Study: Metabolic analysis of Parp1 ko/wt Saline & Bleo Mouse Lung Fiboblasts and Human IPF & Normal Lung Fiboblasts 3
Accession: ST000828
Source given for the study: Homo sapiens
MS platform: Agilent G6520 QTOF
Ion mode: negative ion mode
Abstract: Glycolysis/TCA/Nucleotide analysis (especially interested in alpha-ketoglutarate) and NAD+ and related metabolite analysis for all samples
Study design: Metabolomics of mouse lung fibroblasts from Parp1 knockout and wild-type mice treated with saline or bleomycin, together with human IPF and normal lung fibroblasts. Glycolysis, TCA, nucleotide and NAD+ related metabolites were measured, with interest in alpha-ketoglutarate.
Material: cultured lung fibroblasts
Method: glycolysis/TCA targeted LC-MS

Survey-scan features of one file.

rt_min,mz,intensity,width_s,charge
14.85,663.339,4.9e2,26,-
14.85,999.014,4.9e2,18,-
14.87,235.181,6.2e2,24,-
14.87,993.656,5.5e2,8,-
14.89,146.043,6.2e2,11,-
14.89,598.005,5.3e2,21,-
14.89,709.938,4.6e2,9,-
14.90,728.986,6.0e2,6,-
14.90,543.057,4.6e2,18,-
14.90,489.283,4.5e2,35,-
14.92,723.053,9.7e2,18,-
14.92,257.819,4.6e2,15,-
14.94,982.276,1.0e3,8,-
14.94,577.030,1.0e3,19,-
14.94,487.287,7.2e2,11,-
14.94,176.045,6.7e2,20,-
14.94,195.032,4.8e2,9,-
14.97,281.247,9.8e2,58,-
14.97,116.072,5.0e2,15,-
14.99,263.048,6.0e2,26,-
15.02,1007.991,4.8e2,14,-
15.04,255.820,5.9e2,5,-
15.04,279.231,4.9e2,11,-
15.05,115.076,9.9e2,36,-
15.05,292.889,6.5e2,6,-
15.05,212.930,5.3e2,8,-
15.07,234.923,9.2e2,16,-
15.07,227.201,6.2e2,9,-
15.09,312.906,7.9e2,7,-
15.09,235.180,5.4e2,11,-
15.10,199.169,5.0e2,23,-
15.12,487.288,8.6e2,6,-
15.14,143.106,8.9e2,32,-
15.14,193.055,6.1e2,7,-
15.15,698.080,8.5e2,14,-
15.15,176.983,7.0e2,32,-
15.17,241.217,8.5e2,62,-
15.17,152.936,4.7e2,7,-
15.19,174.955,1.1e3,36,-
15.19,171.136,8.4e2,42,-
